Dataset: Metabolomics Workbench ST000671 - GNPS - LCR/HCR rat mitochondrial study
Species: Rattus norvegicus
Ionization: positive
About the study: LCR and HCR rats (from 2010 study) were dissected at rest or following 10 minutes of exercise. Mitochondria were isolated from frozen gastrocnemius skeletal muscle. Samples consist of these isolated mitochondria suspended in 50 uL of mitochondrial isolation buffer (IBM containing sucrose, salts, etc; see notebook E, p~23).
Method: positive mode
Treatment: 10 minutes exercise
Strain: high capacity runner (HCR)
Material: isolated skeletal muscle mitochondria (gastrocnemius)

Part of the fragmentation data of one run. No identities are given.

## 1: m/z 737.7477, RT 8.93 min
88.1128,17
178.9994,2
264.2694,5
432.2838,4
579.5287,9
614.6125,3
632.6304,20
650.6404,6
684.5757,2
702.5574,5
702.5823,7
720.5048,2
720.5358,2
737.7473,100

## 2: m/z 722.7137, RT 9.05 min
59.0632,6
191.0920,3
423.3378,3
423.3571,4
465.2401,2
579.5392,3
581.5506,8
603.5397,4
607.5672,42
646.6597,5
687.6150,6
704.6890,15
705.5089,3
722.7113,100

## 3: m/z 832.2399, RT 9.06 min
184.0730,4
207.0305,4
221.0859,6
281.0513,9
326.9659,2
341.0184,4
355.0687,21
415.0239,3
415.0432,4
503.0983,4
577.1245,4
603.5490,3
829.9156,2
832.2349,100

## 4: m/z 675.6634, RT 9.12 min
360.3520,22
640.6274,100
675.6646,11

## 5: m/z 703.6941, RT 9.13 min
184.0768,9
603.5336,5
605.5464,2
703.6972,100

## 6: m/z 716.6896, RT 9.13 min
59.0622,17
88.1114,1
445.2161,1
446.1883,1
446.2092,1
575.5020,6
601.5042,1
601.5272,2
716.6905,100

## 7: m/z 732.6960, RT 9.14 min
88.1136,12
133.0842,6
177.1124,3
184.0727,37
221.1366,4
389.3424,3
391.2817,2
547.3308,22
603.3917,5
603.4114,10
696.5824,11
715.5379,18
730.2138,3
732.6956,100

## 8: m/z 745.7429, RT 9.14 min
70.0672,4
88.0776,40
88.1131,100
184.0724,36
272.9132,9
599.4863,10
601.5086,5
604.5360,83
604.5610,8
743.3352,20

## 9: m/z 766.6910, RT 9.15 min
100.1131,13
184.0735,12
341.3072,11
577.5002,6
581.5363,12
625.4941,13
625.5242,10
651.5343,53
681.6215,100
707.5200,7
748.6898,8
749.4976,12
749.5278,7
766.6923,94

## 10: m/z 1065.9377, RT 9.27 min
149.0239,15
167.0317,6
261.1507,3
279.1657,5
360.3541,6
391.2859,98
640.5659,3
640.6273,100
675.6629,37
1065.9408,51

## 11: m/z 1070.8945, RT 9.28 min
413.2664,89
436.3222,4
635.5354,5
663.4611,4
680.6168,100
744.5345,7
1012.7955,9

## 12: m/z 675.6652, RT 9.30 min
360.3503,16
640.6285,100
675.6652,14

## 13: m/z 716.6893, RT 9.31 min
59.0619,5
88.1140,5
319.2518,3
356.9799,4
445.2206,4
446.2234,18
511.4071,6
575.4964,18
575.5138,4
601.4966,13
601.5245,11
609.2581,20
681.5847,1
716.6985,100

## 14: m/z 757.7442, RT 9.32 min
83.0879,1
100.1131,30
184.0681,5
227.1219,1
337.2396,1
552.5159,2
629.5367,1
697.5345,3
697.5978,1
697.6202,1
722.5917,5
722.6841,1
757.7384,100

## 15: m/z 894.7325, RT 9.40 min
83.0868,1
100.1129,13
807.5657,1
894.7316,100

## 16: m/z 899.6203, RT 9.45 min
817.6096,100
899.6110,32

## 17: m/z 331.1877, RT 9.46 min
98.9830,100
149.0262,32
174.9964,55
176.9857,15
191.0728,37
197.0852,69
206.0907,17
211.0038,22
252.9952,26
253.0070,22
254.9926,56
281.1588,26
299.1667,27
313.1787,48

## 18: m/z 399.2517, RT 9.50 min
169.0873,5
197.0814,22
211.0998,9
237.1082,6
256.9684,34
256.9803,6
286.1623,3
338.9691,50
338.9930,7
367.2201,19
381.2373,8
399.2510,100

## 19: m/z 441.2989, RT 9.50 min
102.1306,16
261.0198,100

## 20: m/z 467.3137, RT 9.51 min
197.0787,18
305.1551,5
467.3124,100

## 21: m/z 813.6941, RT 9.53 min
149.1331,6
163.1470,5
177.1658,5
181.0857,5
184.0755,5
197.0805,97
198.0859,21
203.1775,4
231.1009,5
237.1136,9
273.2617,5
714.5386,5
778.6242,14
796.6307,100

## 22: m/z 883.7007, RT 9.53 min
88.0771,15
88.1134,29
89.1174,1
721.4548,16
782.5606,34
782.5920,29
796.5601,29
796.6320,36
823.4407,11
883.6970,100

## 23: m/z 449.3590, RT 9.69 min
59.0637,100
102.1326,6
156.0741,6
165.0064,7
337.1564,7
350.3400,10
389.0283,5
447.8502,22

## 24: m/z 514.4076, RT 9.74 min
83.0898,1
88.1140,25
100.1136,6
119.0875,3
132.1401,1
329.2048,1
413.2543,11
415.2143,3
453.9433,3
514.4133,100

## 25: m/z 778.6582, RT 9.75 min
193.0164,4
221.0474,14
387.2878,6
461.2972,4
473.3290,22
491.3373,3
507.4414,10
521.4552,7
535.4731,5
725.6116,9
743.6230,77
761.6237,3
761.6522,4
778.6662,100

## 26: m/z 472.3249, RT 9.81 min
88.1088,1
121.0609,4
147.0803,1
233.1952,2
315.1847,10
366.0088,5
427.3054,4
455.2785,6
455.3147,3
472.3243,100

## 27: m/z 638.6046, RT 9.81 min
279.1133,9
335.1728,8
337.3086,100
453.1188,10
509.1797,18
551.3401,5
565.2247,8
578.3684,11
621.2880,16
621.3106,69
621.3649,6

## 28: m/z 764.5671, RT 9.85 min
88.1144,2
102.1267,5
184.0752,2
340.2800,1
579.5283,29
623.5001,14
729.3768,2
764.5737,100

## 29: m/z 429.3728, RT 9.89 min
89.1155,3
91.0556,3
165.0896,12
429.3674,100

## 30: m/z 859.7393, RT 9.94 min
59.0606,2
574.4852,4
673.5094,3
739.5348,1
758.5454,12
758.5796,14
772.4904,2
776.5224,1
859.7407,100

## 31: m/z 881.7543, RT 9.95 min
123.1166,3
135.1169,5
149.1317,6
163.1485,5
177.1628,5
197.0803,100
198.0837,20
203.1790,4
231.1018,4
237.1120,8
263.1274,4
782.6147,4
846.6799,11
864.6946,92

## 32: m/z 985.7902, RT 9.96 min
123.0568,11
900.7273,100
903.6516,60
903.7131,15
925.5991,74
925.6797,57
925.7416,10
927.7503,5

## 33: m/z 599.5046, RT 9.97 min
175.1574,2
599.5109,100

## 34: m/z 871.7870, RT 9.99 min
571.4721,6
572.4751,13
573.4834,63
574.4897,100
575.5029,10
576.5063,20
597.4832,5
598.4894,11
599.5008,32
600.5055,65
602.5175,6
836.7166,4
854.7312,53

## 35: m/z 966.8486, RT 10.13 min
83.0864,1
88.1156,5
100.1139,2
430.3793,1
826.6945,3
853.7210,2
881.7373,2
949.8170,2
966.8373,100

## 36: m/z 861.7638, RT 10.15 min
547.4727,3
549.4700,2
549.4970,7
563.4986,3
564.4858,2
573.4802,4
573.4967,3
573.5204,3
575.4968,9
575.5177,6
601.5295,8
602.5203,9
760.5922,5
861.7592,100

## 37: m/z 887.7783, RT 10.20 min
59.0660,2
581.8336,10
582.8357,21
583.8358,2
583.8521,2
589.5388,2
590.5334,1
601.5098,3
602.5292,4
607.5294,1
613.8809,4
614.8949,11
877.7519,4
887.7746,100

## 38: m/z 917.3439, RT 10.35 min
611.8781,8
612.8851,85
613.8911,48
614.8935,4
917.3442,100

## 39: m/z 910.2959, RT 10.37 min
565.5129,6
605.8400,16
606.8439,17
607.8521,16
608.8566,11
608.8832,1
609.8593,10
609.8964,1
610.8683,11
611.8789,8
612.8854,5
613.8917,2
893.7521,2
910.3013,100

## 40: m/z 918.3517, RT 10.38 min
612.8845,16
613.8892,100
614.8962,14
918.3482,72

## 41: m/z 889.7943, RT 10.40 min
59.0629,1
589.5200,6
592.5310,7
602.5220,5
603.5217,2
604.5301,5
607.5269,3
609.5289,3
623.4888,2
788.6125,4
879.7446,33
889.7823,100

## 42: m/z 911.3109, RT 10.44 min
605.8376,2
606.8476,19
607.8545,22
608.8604,24
609.8680,17
610.8712,13
611.8776,9
612.8813,5
613.8983,2
614.8914,1
911.3061,100

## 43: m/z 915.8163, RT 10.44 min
609.8666,6
610.8717,64
611.8782,100
612.8852,74
613.8898,27
614.8972,3
915.8099,4

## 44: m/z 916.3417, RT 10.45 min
610.8704,7
611.8784,63
612.8853,58
613.8903,23
614.8939,3
916.3383,100

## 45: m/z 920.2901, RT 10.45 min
613.8909,42
614.8934,95
615.8963,100
616.8973,5

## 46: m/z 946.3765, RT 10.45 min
88.1141,1
100.1160,1
615.9070,1
920.2676,6
946.3792,100

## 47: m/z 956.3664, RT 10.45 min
59.0606,1
59.0659,2
100.1121,2
496.4156,1
956.3580,100

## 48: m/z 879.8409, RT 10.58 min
576.5067,6
577.5158,25
578.5184,61
579.5242,100
580.5275,72
581.5393,6
582.5406,6
603.5326,7
604.5379,23
605.5402,57
606.5450,47
862.7848,4

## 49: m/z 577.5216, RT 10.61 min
57.0735,3
89.0591,4
121.0670,4
133.0862,8
165.0916,5
166.0905,4
233.1904,6
234.1948,4
278.2207,9
322.2461,7
447.2547,4
448.2687,8
560.3832,56
577.5193,100

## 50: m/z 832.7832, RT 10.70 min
184.0711,5
547.4698,8
551.5031,5
575.5023,100
649.5176,4
773.5037,3
832.7756,51

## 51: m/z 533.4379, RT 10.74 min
133.0858,13
143.1545,5
177.1174,8
234.2020,7
277.2080,19
330.2165,29
404.2322,30
516.3559,100
516.4020,3
516.4243,39
533.4339,22

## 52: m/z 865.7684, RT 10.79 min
184.0707,3
579.5375,77
766.5482,4
780.5648,8
805.5787,5
807.6011,4
865.7673,100

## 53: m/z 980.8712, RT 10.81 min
625.4927,2
633.5779,7
633.6089,4
651.5505,4
653.5449,5
679.5406,3
679.5694,7
681.5828,3
683.6101,3
707.5983,2
960.6730,2
963.7224,16
963.8344,13
980.8665,100

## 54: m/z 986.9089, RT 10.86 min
100.1060,2
986.9120,100

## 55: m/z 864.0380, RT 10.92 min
563.5373,31
564.5410,64
566.5566,4
577.5169,13
578.5228,22
589.5521,44
590.5568,100
604.5404,3
846.8000,21

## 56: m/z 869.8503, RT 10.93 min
579.5337,13
580.5362,55
581.5396,100
582.5394,90
782.5704,3

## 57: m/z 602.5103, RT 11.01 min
88.1118,36
100.1144,5
602.5080,100

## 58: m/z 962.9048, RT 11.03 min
100.1126,6
649.5177,11
649.5383,2
661.6242,4
662.6176,3
677.5375,32
705.5637,2
705.5874,5
909.9178,3
927.7834,5
927.8185,1
945.8068,12
945.8312,4
962.8992,100

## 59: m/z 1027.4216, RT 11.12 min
633.9196,4
633.9400,6
634.9344,100
635.9410,11
758.9965,4
760.0145,12
1027.4292,70

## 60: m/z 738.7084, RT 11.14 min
100.1130,67
123.1186,10
178.9977,8
252.1945,5
369.3451,80
370.3405,41
370.3519,28
370.3750,17
521.4354,7
580.5309,40
623.4819,29
703.5690,23
721.5240,71
738.7114,100
